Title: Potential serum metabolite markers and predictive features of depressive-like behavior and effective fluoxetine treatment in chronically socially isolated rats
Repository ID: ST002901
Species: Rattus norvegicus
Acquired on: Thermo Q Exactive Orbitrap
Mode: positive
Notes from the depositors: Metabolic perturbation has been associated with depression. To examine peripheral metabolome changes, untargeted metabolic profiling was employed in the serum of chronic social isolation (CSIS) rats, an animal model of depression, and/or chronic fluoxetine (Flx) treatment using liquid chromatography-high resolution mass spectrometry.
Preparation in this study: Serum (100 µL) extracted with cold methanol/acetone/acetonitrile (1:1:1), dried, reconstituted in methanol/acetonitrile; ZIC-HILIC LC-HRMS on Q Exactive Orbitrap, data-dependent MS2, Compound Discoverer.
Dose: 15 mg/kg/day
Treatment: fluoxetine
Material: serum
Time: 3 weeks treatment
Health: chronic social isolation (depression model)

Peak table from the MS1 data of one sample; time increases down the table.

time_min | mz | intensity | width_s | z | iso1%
31.13 | 124.0886 | 2.1e4 | 36 | - | -
31.25 | 64.0160 | 1.9e5 | 18 | - | -
31.25 | 83.0401 | 3.4e4 | 50 | - | -
31.25 | 83.0765 | 2.0e4 | 28 | - | -
31.31 | 118.0860 | 6.8e5 | 18 | - | -
31.49 | 83.0520 | 6.0e4 | 50 | - | -
31.49 | 83.0802 | 4.4e4 | 14 | - | -
31.54 | 83.0578 | 3.4e5 | 75 | - | -
31.60 | 61.0398 | 6.0e5 | 18 | - | -
31.66 | 83.0397 | 3.2e4 | 21 | - | -
31.72 | 106.0523 | 3.5e4 | 25 | - | -
31.72 | 82.0526 | 3.2e4 | 35 | - | -
31.90 | 84.0575 | 3.2e5 | 18 | - | -
31.90 | 83.0801 | 4.3e4 | 18 | - | -
31.96 | 104.1068 | 9.2e5 | 35 | - | -
31.96 | 61.0398 | 7.0e5 | 57 | - | -
31.96 | 108.0680 | 3.7e5 | 32 | - | -
31.96 | 74.0963 | 3.0e5 | 64 | - | -
31.96 | 83.0683 | 6.1e4 | 32 | - | -
32.14 | 106.0524 | 3.4e4 | 25 | - | -
32.20 | 60.0446 | 4.6e5 | 53 | - | -
32.26 | 104.1068 | 9.7e5 | 18 | - | -
32.26 | 118.0861 | 7.9e5 | 28 | - | -
32.26 | 133.0630 | 2.4e4 | 18 | - | -
32.31 | 81.0481 | 2.0e4 | 46 | - | -
32.37 | 83.0693 | 5.3e4 | 25 | - | -
32.37 | 83.0801 | 3.7e4 | 28 | - | -
32.43 | 100.0790 | 2.1e4 | 32 | - | -
32.49 | 118.0861 | 7.1e5 | 18 | - | -
32.49 | 98.0599 | 2.5e5 | 193 | - | -
32.61 | 84.0576 | 2.9e5 | 25 | - | -
32.73 | 118.0861 | 6.7e5 | 14 | - | -
32.79 | 104.1068 | 7.5e5 | 25 | - | -
32.79 | 61.0398 | 6.5e5 | 14 | - | -
